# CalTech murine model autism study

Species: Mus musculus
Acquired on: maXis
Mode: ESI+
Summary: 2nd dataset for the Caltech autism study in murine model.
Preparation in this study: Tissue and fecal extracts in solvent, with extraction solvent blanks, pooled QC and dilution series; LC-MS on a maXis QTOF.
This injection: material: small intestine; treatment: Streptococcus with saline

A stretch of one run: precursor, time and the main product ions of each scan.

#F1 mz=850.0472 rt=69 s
strong (>30%): 807.998 850.045
medium (5-30%): 232.896 236.961 258.971 302.981 319.928 353.408 357.351 364.387 404.444 428.998 438.895 485.906 506.944 508.332 543.964 553.612 577.312 621.700 656.001 675.990 800.620 807.888 808.908 808.993 810.006 810.050
weak (<5%): 133.981 317.935 342.943 492.362 683.087 685.894 807.756 842.784

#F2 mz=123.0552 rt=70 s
strong (>30%): 123.057
medium (5-30%): 99.532
weak (<5%): 90.526 106.029

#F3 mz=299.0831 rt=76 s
strong (>30%): 136.061
medium (5-30%): 97.028 137.063 167.014 169.132 185.024 186.049 186.088 203.974 221.061 231.087 232.077 257.243 266.074 284.191 286.882 293.157 295.024 297.243
weak (<5%): 120.074 138.066 160.087 175.113 185.085 188.031 191.023 207.119 222.061 241.031 261.005 262.080 275.254

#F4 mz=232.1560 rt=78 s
strong (>30%): 85.029 232.153
medium (5-30%): 135.945 138.032 144.107 163.084 168.977 173.087 175.040 196.002 204.068 204.996 214.057 214.986 220.767
weak (<5%): 161.962 174.078

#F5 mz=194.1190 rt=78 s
strong (>30%): 194.117
medium (5-30%): 116.069 119.000 133.095 134.069 135.004 135.046 135.094 146.992 164.984 172.067 175.074

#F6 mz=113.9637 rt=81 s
strong (>30%): 90.950 113.964
medium (5-30%): 91.062

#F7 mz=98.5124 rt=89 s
strong (>30%): 87.005 96.013
medium (5-30%): 88.006 90.948

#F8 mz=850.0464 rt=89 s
strong (>30%): 807.999 850.050
medium (5-30%): 189.977 231.090 235.979 245.910 294.002 294.148 369.024 389.978 474.032 486.987 495.152 545.981 563.966 572.120 605.203 655.945 657.957 675.974 690.350 691.008 739.211 761.094 779.183 779.953 809.005 810.011 827.398 846.271 846.973 847.086
weak (<5%): 258.962 564.962 662.822 798.393

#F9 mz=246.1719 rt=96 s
strong (>30%): 85.026 246.171
medium (5-30%): 86.091 103.075 115.036 132.106 164.983 175.981 188.101 205.976

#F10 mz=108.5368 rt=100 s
strong (>30%): 95.012 96.009
medium (5-30%): 87.012 95.045

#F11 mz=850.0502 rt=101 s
strong (>30%): 808.002 808.998 850.047
medium (5-30%): 236.966 253.010 389.980 417.982 642.935 655.971 661.716 675.981 736.547 834.834 835.863 845.889 846.730 847.914 848.022
weak (<5%): 144.067 288.136 346.427 347.163 366.960 420.989 443.099 601.726 620.930 623.026 668.454 700.494 722.450 772.257 786.922 807.877 810.009 836.215

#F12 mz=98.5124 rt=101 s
strong (>30%): 82.064 87.005 88.026 96.007
